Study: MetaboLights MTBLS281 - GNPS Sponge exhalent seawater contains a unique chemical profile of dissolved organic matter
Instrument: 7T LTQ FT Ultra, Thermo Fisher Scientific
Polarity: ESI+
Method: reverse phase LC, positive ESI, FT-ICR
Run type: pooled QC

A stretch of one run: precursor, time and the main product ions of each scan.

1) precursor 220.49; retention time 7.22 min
# M/Z|Relative intensity
132.108|28
149.926|60
160.070|53
161.055|52
162.197|67
163.009|38
164.159|77
174.067|166
175.118|104
176.120|205
177.081|142
178.008|235
179.061|126
180.060|37
189.159|35
190.034|99
191.015|47
191.779|72
202.017|907
203.016|1000
204.100|39
205.973|31

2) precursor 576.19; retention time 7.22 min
# M/Z|Relative intensity
312.177|52
355.659|51
391.656|38
470.358|53
474.978|37
478.035|38
479.167|51
494.395|49
496.246|50
499.404|38
526.187|51
529.204|49
532.364|188
539.735|42
540.388|68
541.094|115
544.256|61
546.236|67
548.167|37
557.326|212
558.183|1000
558.933|116

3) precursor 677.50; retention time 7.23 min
# M/Z|Relative intensity
301.235|53
312.230|76
484.226|68
497.263|109
548.034|78
550.112|58
560.293|137
585.923|106
614.189|80
617.465|53
622.769|79
633.310|319
634.365|99
641.237|350
642.396|133
649.634|69
654.885|67
657.746|66
658.581|125
659.172|1000
660.205|454
661.558|66

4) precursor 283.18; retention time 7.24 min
# M/Z|Relative intensity
88.969|188
126.126|36
133.031|451
166.204|31
176.991|324
194.172|32
195.134|84
210.195|48
210.992|67
221.234|60
223.219|55
225.139|47
235.091|32
237.059|43
238.028|297
241.102|90
247.096|72
248.088|32
251.153|38
255.222|55
265.078|1000
266.095|219

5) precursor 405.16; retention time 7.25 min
# M/Z|Relative intensity
256.212|41
286.018|1000
304.042|37
325.171|29
343.165|24
359.202|61
360.298|71
361.281|56
362.328|26
369.165|33
386.161|145
387.168|393
388.134|191
395.670|43
396.400|79

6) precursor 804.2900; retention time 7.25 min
# M/Z|Relative intensity
271.285|169
318.044|77
338.957|130
449.134|88
462.122|113
481.397|229
520.738|122
522.999|108
530.200|169
540.226|285
592.200|103
661.054|378
705.451|77
730.302|197
742.487|184
756.258|256
759.712|80
760.378|432
767.781|115
768.309|251
771.160|282
786.292|1000

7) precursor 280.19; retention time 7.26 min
# M/Z|Relative intensity
162.950|27
167.010|23
195.055|25
201.175|24
208.784|23
215.171|117
218.057|122
221.089|39
221.971|71
226.058|28
227.219|25
234.168|80
236.258|98
244.106|33
245.008|34
248.045|53
249.223|25
250.066|30
252.271|59
262.146|1000
263.199|99
271.173|109

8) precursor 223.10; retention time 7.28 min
# M/Z|Relative intensity
87.947|90
97.983|155
99.005|46
116.024|371
116.916|100
129.967|469
130.981|155
144.055|96
145.082|41
146.965|30
147.955|208
149.026|59
163.029|34
176.995|25
204.016|1000
205.028|667

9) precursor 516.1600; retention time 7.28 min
# M/Z|Relative intensity
242.119|43
399.921|55
413.059|53
419.205|41
434.288|68
454.255|97
456.014|48
470.147|38
471.124|38
472.409|93
478.981|39
480.148|275
480.824|130
483.989|46
485.147|44
487.456|39
488.125|52
493.678|39
495.189|56
497.099|184
497.964|1000
499.022|260

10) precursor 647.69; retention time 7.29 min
# M/Z|Relative intensity
315.339|115
403.250|96
486.477|165
505.037|123
510.281|90
518.280|82
542.631|101
558.363|117
567.207|155
570.352|98
585.094|92
585.987|150
600.174|125
602.055|110
603.311|335
604.490|137
611.035|465
617.416|92
619.235|101
628.982|1000
629.597|466
630.257|773

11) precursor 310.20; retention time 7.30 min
# M/Z|Relative intensity
152.049|37
166.192|64
178.146|40
181.162|31
206.159|31
210.261|50
212.244|82
232.115|77
233.100|40
236.200|50
238.282|43
246.109|49
248.141|287
250.268|110
251.238|46
264.091|439
265.111|79
266.114|457
274.137|111
282.069|79
292.050|1000
293.097|308

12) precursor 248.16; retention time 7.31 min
# M/Z|Relative intensity
100.031|28
160.075|22
162.159|35
178.157|54
189.135|66
190.076|35
192.153|64
198.212|30
202.076|289
203.161|92
204.060|215
205.068|39
206.221|22
211.812|42
216.023|41
220.148|123
226.041|52
230.054|1000
230.964|164

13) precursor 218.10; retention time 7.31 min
# M/Z|Relative intensity
83.951|34
88.068|30
125.946|56
134.000|28
141.009|31
150.141|28
158.963|88
162.099|92
164.180|72
168.195|96
170.949|25
172.029|96
172.953|41
174.159|76
175.113|177
183.221|25
187.081|53
188.141|45
190.137|319
200.066|1000
200.976|345
209.763|158

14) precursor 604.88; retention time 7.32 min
# M/Z|Relative intensity
348.240|60
359.907|77
420.351|72
451.223|114
483.493|72
508.396|56
532.368|64
535.072|58
542.353|55
550.942|137
554.479|70
559.206|86
560.177|94
561.108|269
568.945|290
572.930|115
586.064|476
586.945|1000
587.517|116
588.116|57
596.053|120
596.643|66

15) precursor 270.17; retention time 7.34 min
# M/Z|Relative intensity
155.913|25
163.159|27
182.933|25
192.175|461
196.198|36
201.978|28
210.096|600
211.076|51
220.251|34
222.165|61
223.972|214
225.192|32
226.021|101
227.238|47
228.082|50
234.097|721
235.111|88
238.065|202
239.284|25
252.087|1000
253.067|56
260.826|66

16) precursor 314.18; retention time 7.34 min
# M/Z|Relative intensity
206.037|29
222.082|41
234.103|21
251.175|23
252.198|30
252.852|44
254.174|45
258.134|24
268.300|97
268.943|62
270.231|125
278.057|126
279.219|36
282.130|29
284.175|103
285.251|32
286.250|52
290.145|25
292.326|31
296.090|648
297.082|1000
297.689|24

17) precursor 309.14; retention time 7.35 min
# M/Z|Relative intensity
193.217|30
208.160|34
222.022|24
234.169|22
244.290|26
245.185|42
246.124|47
247.029|70
248.157|58
249.165|64
250.222|31
259.197|25
262.115|68
263.100|74
264.089|30
265.096|1000
272.125|29
273.197|131
281.086|41
290.116|221
291.050|880
292.231|229

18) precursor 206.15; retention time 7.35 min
# M/Z|Relative intensity
100.034|126
122.055|29
124.972|23
132.090|53
135.050|35
145.100|33
149.862|48
152.171|27
159.100|37
160.051|91
162.145|203
163.168|128
164.111|113
170.214|57
171.209|55
176.058|46
178.023|152
179.040|30
187.985|1000
188.989|96
190.962|142
197.110|95

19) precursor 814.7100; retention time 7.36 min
# M/Z|Relative intensity
256.295|354
371.333|198
412.181|137
435.343|98
455.906|180
502.896|165
568.011|111
600.278|267
638.220|131
669.198|112
732.985|143
735.223|266
738.286|93
752.381|264
770.333|898
778.077|143
778.988|414
783.364|89
785.203|106
796.142|1000
797.345|209
805.259|491

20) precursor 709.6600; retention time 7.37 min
# M/Z|Relative intensity
288.925|62
323.111|45
377.261|41
430.347|56
459.932|41
474.243|58
476.168|88
537.006|79
547.143|41
585.285|44
609.996|124
619.257|49
624.017|58
645.373|78
647.053|129
665.292|130
666.132|130
673.107|323
691.163|1000
692.149|481
694.039|43
701.029|165

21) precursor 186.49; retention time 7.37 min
# M/Z|Relative intensity
98.003|46
114.889|25
124.150|33
125.050|24
126.060|240
126.953|39
129.148|28
130.087|249
140.077|122
141.073|24
141.864|130
145.982|46
151.040|23
156.939|37
167.991|1000
169.160|254
171.890|30
177.831|58

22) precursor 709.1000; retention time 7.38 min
# M/Z|Relative intensity
297.213|128
374.384|68
433.254|80
450.080|92
491.394|134
528.242|107
572.666|81
591.367|68
611.933|98
629.781|137
635.277|76
648.396|96
660.156|86
664.577|72
665.437|183
670.974|73
672.996|153
676.992|127
690.216|406
691.233|1000
691.986|177
699.448|286

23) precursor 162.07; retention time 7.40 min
# M/Z|Relative intensity
119.030|395
119.910|1000
125.958|23
137.992|27
144.156|22

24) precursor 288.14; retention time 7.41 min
# M/Z|Relative intensity
168.098|26
197.042|34
198.036|27
200.163|46
204.152|28
214.272|37
224.066|21
226.200|29
228.160|87
234.273|86
242.185|73
243.159|53
244.025|65
245.121|55
246.074|31
252.171|1000
258.007|41
260.141|52
269.228|39
270.077|776
271.113|134
273.153|36

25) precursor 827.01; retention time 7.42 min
# M/Z|Relative intensity
299.060|202
426.139|284
562.573|257
635.128|223
636.310|238
639.394|152
666.177|158
681.322|210
702.250|258
709.150|327
717.216|236
720.399|213
731.232|183
745.854|365
765.231|290
766.265|380
781.248|301
782.188|605
782.765|437
789.900|322
808.079|1000
809.136|786

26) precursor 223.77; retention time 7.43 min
# M/Z|Relative intensity
116.069|64
117.037|49
129.930|111
136.068|47
144.054|45
147.875|70
149.133|79
153.046|83
163.082|77
165.013|48
177.083|185
178.028|103
178.966|69
179.987|63
182.025|59
183.004|70
188.086|43
195.090|95
196.064|75
205.059|901
205.994|1000
207.197|79

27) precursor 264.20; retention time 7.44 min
# M/Z|Relative intensity
122.147|23
148.157|29
164.018|114
184.049|36
192.142|26
201.887|35
204.157|81
205.076|67
206.850|35
218.151|168
218.871|51
220.183|131
222.048|68
228.161|128
232.176|45
233.151|23
233.861|42
236.048|36
240.726|26
246.086|1000
246.954|226
254.764|135

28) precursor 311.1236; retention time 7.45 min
# M/Z|Relative intensity
179.166|28
223.130|26
229.062|34
238.009|24
241.170|21
249.157|128
250.201|49
256.984|46
260.934|22
265.137|143
266.251|64
267.219|114
275.099|104
275.897|58
279.023|33
281.104|40
283.164|58
287.732|22
293.042|1000
294.076|308
302.061|66

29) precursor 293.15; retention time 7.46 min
# M/Z|Relative intensity
121.030|20
146.962|238
177.180|23
191.080|27
193.192|39
205.029|34
227.028|21
229.212|22
230.220|33
231.109|26
233.028|23
234.183|30
247.073|118
248.245|58
249.128|102
261.154|74
262.997|21
265.232|61
274.168|128
275.136|1000
276.094|168
293.149|258

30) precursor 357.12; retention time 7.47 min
# M/Z|Relative intensity
230.034|41
251.111|34
254.068|31
270.229|39
275.170|35
282.921|48
293.361|41
297.295|48
308.722|32
310.944|162
312.044|113
313.138|89
314.099|59
320.151|37
320.965|109
325.071|60
326.037|45
327.129|53
329.062|35
338.079|367
339.080|1000
340.067|289

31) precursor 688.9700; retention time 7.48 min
# M/Z|Relative intensity
290.234|130
302.106|96
393.267|136
479.083|112
542.217|168
554.050|105
591.066|103
606.492|137
609.277|131
628.145|100
629.883|137
642.291|164
643.133|147
644.979|96
652.133|234
652.727|201
654.017|546
656.564|124
670.165|1000
671.041|651
672.201|289
679.431|209

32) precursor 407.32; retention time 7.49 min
# M/Z|Relative intensity
259.046|33
265.032|39
285.280|35
291.143|36
319.023|35
320.276|37
327.079|43
334.140|73
345.131|65
348.300|60
353.087|34
361.090|142
362.296|75
363.100|158
364.179|69
371.132|183
372.056|36
375.199|34
378.236|39
389.064|1000
390.123|387
397.850|172

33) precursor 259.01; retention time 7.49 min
# M/Z|Relative intensity
132.953|64
146.831|66
154.075|93
160.037|164
198.052|106
199.125|148
200.081|66
211.957|121
213.102|155
214.219|193
215.176|102
217.053|100
223.093|225
228.142|96
230.046|70
231.086|115
237.081|126
240.073|836
241.046|1000
242.091|400
244.059|129
249.989|96

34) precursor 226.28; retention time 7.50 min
# M/Z|Relative intensity
82.870|29
115.128|34
135.054|67
137.011|30
138.025|34
142.094|29
152.144|88
163.152|102
166.013|183
170.058|46
170.881|48
178.862|29
180.113|281
181.015|98
190.189|45
194.206|74
196.242|36
198.219|56
208.075|1000
208.911|155
210.831|52
217.071|65

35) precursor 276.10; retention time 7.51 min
# M/Z|Relative intensity
143.135|53
162.177|45
187.242|101
190.207|35
202.164|39
213.033|54
214.146|51
216.171|123
216.844|41
229.006|70
230.175|274
231.087|48
232.186|170
233.040|68
233.900|48
240.094|54
246.196|56
248.131|82
257.167|89
258.056|1000
259.073|186
260.227|39

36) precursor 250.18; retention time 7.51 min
# M/Z|Relative intensity
164.175|33
190.205|69
204.063|95
204.994|44
206.226|39
208.183|43
215.030|34
217.968|32
222.021|25
232.092|1000
233.007|166
240.838|35

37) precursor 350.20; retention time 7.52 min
# M/Z|Relative intensity
183.090|34
188.989|36
244.055|47
246.106|26
252.211|30
278.271|25
285.084|72
287.221|43
288.095|35
290.122|50
290.931|62
304.170|137
305.159|52
306.152|138
314.034|40
315.194|23
321.008|21
322.192|59
331.159|98
332.130|1000
333.121|302
350.197|55

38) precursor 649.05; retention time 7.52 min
# M/Z|Relative intensity
375.218|75
438.388|87
443.238|77
464.241|73
479.689|155
497.483|92
508.236|159
522.916|126
561.061|85
568.141|88
588.191|234
602.047|102
604.034|111
604.911|226
605.413|268
612.294|129
613.156|201
617.154|127
626.537|97
630.298|637
631.155|1000
639.241|98

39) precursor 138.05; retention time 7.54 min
# M/Z|Relative intensity
68.959|107
83.869|126
95.985|1000
96.977|194
110.033|265
111.000|25
122.948|254

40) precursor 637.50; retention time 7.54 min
# M/Z|Relative intensity
453.759|79
468.333|78
523.317|106
527.225|107
532.103|93
549.323|92
575.135|131
576.119|173
583.368|77
591.070|158
592.455|143
593.248|119
601.172|117
602.173|108
603.170|77
605.112|153
609.984|84
616.387|74
619.172|1000
620.229|727
627.735|96
629.025|130

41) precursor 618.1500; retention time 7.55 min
# M/Z|Relative intensity
417.015|130
417.950|69
453.092|71
463.117|72
518.290|70
538.293|75
555.962|250
565.071|138
571.217|150
573.388|90
574.005|298
574.542|131
575.168|71
582.453|78
583.049|146
594.819|87
599.367|583
600.197|1000
601.228|268
602.012|89
608.455|141
609.080|76

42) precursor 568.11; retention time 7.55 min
# M/Z|Relative intensity
319.227|35
453.246|46
456.803|40
479.089|39
488.264|80
489.290|67
490.384|60
505.215|80
506.231|69
514.287|59
521.135|70
523.264|79
524.174|245
525.335|47
530.762|41
532.107|69
534.901|51
536.313|46
549.218|555
550.058|1000
551.118|179
559.328|153

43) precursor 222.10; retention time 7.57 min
# M/Z|Relative intensity
88.102|98
98.001|135
108.097|85
116.076|132
130.048|265
144.116|67
147.003|51
147.987|267
149.933|204
152.009|32
162.083|66
162.927|74
176.069|54
178.101|51
179.156|62
180.021|70
187.038|35
194.151|94
203.105|169
204.065|1000
205.054|81
207.121|35

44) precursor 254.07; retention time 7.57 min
# M/Z|Relative intensity
88.080|101
101.984|80
130.136|100
147.997|74
162.066|83
165.938|38
176.182|84
177.009|121
178.171|55
179.042|49
180.061|147
189.965|45
198.197|54
208.088|223
210.169|56
212.086|57
225.230|78
226.146|51
231.277|39
235.162|381
236.194|1000
237.138|140

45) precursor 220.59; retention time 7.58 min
# M/Z|Relative intensity
124.110|22
138.153|55
147.125|23
150.077|60
160.948|39
164.110|38
164.993|28
175.065|87
176.015|92
177.093|25
178.108|41
179.060|25
179.926|27
185.109|28
189.093|34
191.957|61
192.888|50
202.112|1000
203.115|501
203.918|31
205.050|43
211.978|56

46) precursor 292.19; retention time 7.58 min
# M/Z|Relative intensity
166.049|33
189.938|37
205.185|35
218.113|52
227.080|46
230.025|91
231.206|39
232.141|81
237.095|33
238.188|62
246.051|195
247.234|105
248.152|129
250.050|42
256.169|91
264.150|71
270.011|54
273.107|45
274.177|1000
275.110|349
277.298|36
282.718|65

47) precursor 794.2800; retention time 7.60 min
# M/Z|Relative intensity
360.112|138
383.284|90
385.185|106
520.221|270
523.061|173
571.133|246
593.154|302
647.535|91
648.076|169
689.258|98
714.119|270
718.261|112
722.781|229
740.505|120
748.517|117
750.093|115
755.115|269
757.878|171
763.146|442
771.388|421
776.191|1000
777.138|126

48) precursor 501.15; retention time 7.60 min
# M/Z|Relative intensity
295.366|44
380.458|60
421.388|38
426.267|33
437.086|36
438.887|57
440.925|150
442.408|179
443.801|34
452.248|42
455.024|177
455.528|43
456.291|47
457.355|111
458.376|61
465.004|179
465.744|103
469.070|91
482.337|329
483.100|1000
484.115|234
489.951|95

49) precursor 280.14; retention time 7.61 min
# M/Z|Relative intensity
163.131|68
164.092|139
175.120|36
181.053|97
182.156|109
192.058|28
193.127|48
194.060|25
206.190|37
218.210|54
220.059|73
221.031|68
222.207|31
233.080|27
234.215|143
236.197|141
238.119|47
244.235|114
252.162|43
261.203|115
262.075|1000
263.063|90

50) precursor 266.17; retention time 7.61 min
# M/Z|Relative intensity
178.171|1000
206.074|64
220.147|113
222.194|139
223.101|29
224.003|27
230.203|30
231.065|25
234.026|32
238.103|57
247.995|754
249.215|53

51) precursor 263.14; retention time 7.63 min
# M/Z|Relative intensity
115.960|207
166.095|49
189.205|46
201.155|40
203.130|114
204.136|34
206.854|58
216.234|86
217.142|81
218.186|53
219.170|139
220.251|55
221.111|123
222.191|34
230.965|66
232.851|60
235.063|175
242.136|39
244.114|38
245.024|1000
246.088|168
253.953|60

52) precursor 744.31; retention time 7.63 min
# M/Z|Relative intensity
269.130|130
317.984|208
355.130|226
439.245|157
539.544|140
540.160|139
540.830|112
550.660|109
555.391|182
592.550|125
629.314|183
655.571|147
664.044|176
682.214|119
690.988|153
699.684|299
712.735|97
722.747|154
726.239|1000
726.950|519
727.734|150
731.857|222

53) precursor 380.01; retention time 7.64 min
# M/Z|Relative intensity
260.256|42
274.997|35
276.010|78
290.129|58
316.166|38
317.128|34
318.157|88
333.134|34
334.157|141
335.203|41
336.114|64
337.258|26
344.225|47
348.208|20
361.267|184
362.033|1000
363.069|40

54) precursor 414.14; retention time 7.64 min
# M/Z|Relative intensity
240.195|57
265.237|39
317.239|50
331.284|36
336.205|49
337.947|69
352.236|110
354.078|130
354.936|48
360.042|37
368.154|121
369.341|104
370.051|91
371.147|41
377.387|49
378.118|181
378.954|174
382.342|63
386.262|64
395.266|272
396.158|1000
396.995|405

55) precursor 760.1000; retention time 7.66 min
# M/Z|Relative intensity
250.117|171
279.017|163
368.399|128
455.335|114
486.466|247
491.112|112
551.076|180
561.241|296
593.323|126
595.140|120
641.984|133
675.415|164
681.485|260
713.964|171
715.416|132
715.934|151
722.122|663
724.253|100
728.087|291
741.178|517
742.042|1000
743.008|424

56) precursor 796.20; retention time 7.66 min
# M/Z|Relative intensity
266.018|173
328.377|351
353.952|138
416.062|514
440.199|180
460.094|260
516.687|644
530.767|238
570.009|417
625.246|224
652.170|509
703.297|137
704.301|106
732.380|81
734.304|230
759.307|427
760.510|196
766.344|233
768.834|631
777.058|88
777.856|290
778.485|1000

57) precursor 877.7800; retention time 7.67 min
# M/Z|Relative intensity
378.912|171
384.344|320
464.239|237
510.113|133
592.193|428
618.692|406
632.092|139
690.058|300
695.555|274
697.162|259
741.049|287
773.367|196
792.568|193
813.228|146
832.462|161
833.543|104
842.484|150
855.514|303
859.093|1000
860.205|138
867.993|224
877.781|926

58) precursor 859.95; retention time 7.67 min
# M/Z|Relative intensity
317.365|47
369.288|101
520.470|97
562.784|552
613.588|1000
617.882|361
652.952|66
689.096|140
711.670|139
717.341|233
728.385|53
733.360|95
779.177|395
798.373|75
801.676|152
815.494|484
816.167|39
831.980|210
841.039|830
842.275|85
843.120|53

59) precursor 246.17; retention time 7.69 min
# M/Z|Relative intensity
158.143|36
168.094|39
172.066|36
183.124|35
184.123|60
186.204|46
187.029|57
188.058|43
190.067|52
200.003|187
202.164|43
204.075|40
209.218|50
209.878|38
214.066|63
215.265|54
216.111|40
218.152|71
228.071|1000
229.143|133
231.192|90
237.302|153

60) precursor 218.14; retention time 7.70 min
# M/Z|Relative intensity
121.885|38
131.947|44
134.137|22
144.054|79
145.020|223
146.142|33
148.054|31
158.969|24
167.867|113
170.999|42
171.996|95
173.180|25
173.942|41
176.100|93
176.972|29
182.967|768
186.130|190
188.174|36
191.037|34
200.066|364
201.052|1000
202.016|74
